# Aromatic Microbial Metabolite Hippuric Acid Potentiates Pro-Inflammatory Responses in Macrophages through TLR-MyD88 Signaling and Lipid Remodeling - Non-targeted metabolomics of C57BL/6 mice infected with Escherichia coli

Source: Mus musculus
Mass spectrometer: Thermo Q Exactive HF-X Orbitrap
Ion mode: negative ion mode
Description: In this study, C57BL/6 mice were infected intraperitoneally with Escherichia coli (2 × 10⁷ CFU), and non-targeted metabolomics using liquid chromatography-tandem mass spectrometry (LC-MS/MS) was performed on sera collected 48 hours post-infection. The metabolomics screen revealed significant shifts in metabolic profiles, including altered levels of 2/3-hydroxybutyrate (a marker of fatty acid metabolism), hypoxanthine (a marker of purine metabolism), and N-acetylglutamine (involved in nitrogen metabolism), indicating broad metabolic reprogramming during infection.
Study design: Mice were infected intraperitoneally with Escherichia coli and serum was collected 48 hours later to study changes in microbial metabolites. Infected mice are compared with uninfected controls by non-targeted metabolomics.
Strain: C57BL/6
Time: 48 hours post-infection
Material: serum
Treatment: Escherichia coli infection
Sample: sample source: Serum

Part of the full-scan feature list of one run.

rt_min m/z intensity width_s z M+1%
1.81 452.279 4.9e6 18 1 23
1.83 580.327 4.0e7 16 1 28
1.83 435.252 2.7e7 20 - -
1.83 582.343 1.4e7 17 1 29
1.83 459.252 7.9e6 16 1 38
1.85 433.236 2.4e7 17 1 24
1.87 556.326 7.0e7 13 1 28
1.87 409.236 4.4e7 13 1 21
1.87 494.326 1.2e7 13 1 28
1.87 518.326 5.9e6 17 1 29
1.89 464.279 6.0e6 13 1 23
1.89 93.035 5.9e6 19 - -
1.89 436.255 5.5e6 22 1 15
1.89 206.082 4.8e6 8 1 11
1.91 172.098 4.6e6 16 - -
1.92 115.040 1.7e7 6 1 4
1.92 129.056 9.0e6 4 - -
1.94 94.981 1.1e7 15 - -
1.94 128.084 7.9e6 3 - -
1.94 257.176 4.8e6 4 1 11
1.96 407.281 2.1e7 7 1 23
1.96 131.071 1.4e7 4 1 4
1.96 190.054 5.9e6 3 - -
1.96 192.067 5.8e6 3 - -
1.98 149.001 1.9e7 3 1 4
1.98 91.022 6.8e6 10 - -
1.98 87.045 4.8e6 6 - -
2.00 166.054 1.0e7 6 1 6
2.02 75.009 1.3e7 3 - -
2.05 172.991 6.5e6 11 - -
2.07 75.009 1.6e8 4 - -
2.11 149.001 6.4e6 8 - -
2.15 75.009 3.4e8 4 - -
2.17 75.009 3.8e8 4 - -
2.20 219.176 4.3e6 65 - -
2.26 75.009 4.3e8 6 1 3
2.32 75.009 4.1e8 10 - -
2.37 149.001 6.0e6 17 - -
2.48 75.009 3.5e8 8 1 2
2.52 91.022 4.3e6 7 - -
